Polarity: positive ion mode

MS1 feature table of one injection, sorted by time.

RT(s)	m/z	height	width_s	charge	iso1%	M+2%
243	111.984	2.0e1	7	-	-	-
243	416.242	1.8e1	3	-	-	-
243	592.116	1.6e1	3	-	-	-
243	110.019	1.0e1	26	-	-	-
244	619.080	3.6e1	3	-	-	-
244	568.402	1.0e1	4	-	-	-
245	128.951	4.2e1	7	-	-	-
245	436.019	3.6e1	3	-	-	-
246	293.070	3.4e1	3	-	-	-
246	481.982	1.9e1	3	-	-	-
246	613.167	2.0e1	8	-	-	-
247	128.955	5.3e1	7	-	-	-
247	115.966	1.4e1	9	-	-	-
247	435.010	1.1e1	2	-	-	-
247	471.095	5.0e1	3	-	-	-
248	159.104	2.6e1	2	-	-	-
249	1129.306	5.0e1	3	-	-	-
249	956.135	1.7e1	2	-	-	-
250	592.113	4.9e1	3	-	-	-
250	1185.229	2.6e1	3	-	-	-
250	618.569	2.4e1	4	-	-	-
250	1748.358	1.5e1	3	-	-	-
250	957.152	1.4e1	4	-	-	-
250	619.081	4.2e1	4	1	51	-
250	591.606	3.4e1	4	-	-	-
250	603.112	3.1e1	4	-	-	-
250	331.549	1.7e1	2	-	-	-
250	667.077	1.2e1	5	-	-	-
251	664.083	4.9e1	4	-	-	-
251	114.969	1.1e1	3	-	-	-
252	181.050	3.0e1	4	-	-	-
252	115.963	1.3e1	4	-	-	-
253	186.958	3.1e1	11	-	-	-
253	111.984	2.4e1	7	-	-	-
253	757.216	3.6e1	4	-	-	-
253	112.015	1.3e1	9	-	-	-
254	128.951	5.0e1	6	-	-	-
254	476.304	1.6e1	4	-	-	-
254	159.968	1.2e1	3	-	-	-
254	481.266	2.7e1	4	-	-	-
254	171.996	1.2e1	13	-	-	-
256	237.185	2.9e1	5	-	-	-
257	648.585	2.0e1	3	-	-	-
257	646.090	1.9e1	4	-	-	-
257	647.098	1.4e1	4	-	-	-
257	449.111	3.6e1	3	-	-	-
257	1837.422	3.3e1	2	-	-	-
257	633.118	2.5e1	3	-	-	-
257	1783.482	2.1e1	4	-	-	-
257	530.048	1.2e1	3	-	-	-
258	746.053	1.1e1	4	-	-	-
259	279.172	3.1e1	2	-	-	-
260	186.955	3.1e1	5	-	-	-
260	145.931	1.3e1	12	-	-	-
261	128.953	5.1e1	10	-	-	-
261	112.018	1.4e1	19	-	-	-
261	579.169	1.2e1	3	-	-	-
263	780.177	3.9e1	3	-	-	-
263	105.034	3.5e1	3	-	-	-
263	406.052	2.9e1	3	-	-	-
263	812.118	3.6e1	3	1	67	-
263	426.023	2.5e1	2	-	-	-
263	900.081	1.3e1	2	-	-	-
264	520.331	3.0e1	3	-	-	-
264	525.292	1.9e1	3	-	-	-
264	768.081	1.5e1	4	-	-	-
265	840.125	3.4e1	5	-	-	-
265	623.130	2.9e1	4	-	-	-
265	819.201	5.4e1	4	-	-	-
265	809.181	5.1e1	3	-	-	-
265	841.128	4.7e1	4	1	43	-
265	1305.272	4.5e1	2	-	-	-
265	1465.306	3.7e1	3	-	-	-
265	1412.392	3.6e1	3	-	-	-
265	649.149	3.4e1	4	-	-	-
265	676.084	1.1e1	4	-	-	-
266	559.054	2.8e1	4	-	-	-
266	340.051	2.8e1	3	-	-	-
266	1927.476	2.2e1	2	-	-	-
266	630.656	1.7e1	5	-	-	-
266	177.059	1.4e1	3	-	-	-
266	678.597	1.4e1	3	-	-	-
266	786.373	1.0e1	3	-	-	-
267	579.176	3.2e1	7	-	-	-
267	577.147	1.5e1	5	-	-	-
267	580.191	1.2e1	6	-	-	-
268	112.017	1.8e1	7	-	-	-
269	128.952	5.4e1	2	-	-	-
269	736.740	2.5e1	3	-	-	-
269	112.959	1.1e1	8	-	-	-
269	496.217	1.8e1	3	-	-	-
269	593.144	1.7e1	4	-	-	-
269	536.224	1.2e1	4	-	-	-
270	737.421	1.9e1	4	-	-	-
270	772.218	1.6e1	2	-	-	-
270	235.183	1.1e1	5	-	-	-
270	374.229	2.5e1	2	-	-	-
271	565.165	2.1e1	5	-	-	-
271	611.151	2.1e1	6	-	-	-
271	654.141	2.8e1	4	-	-	-
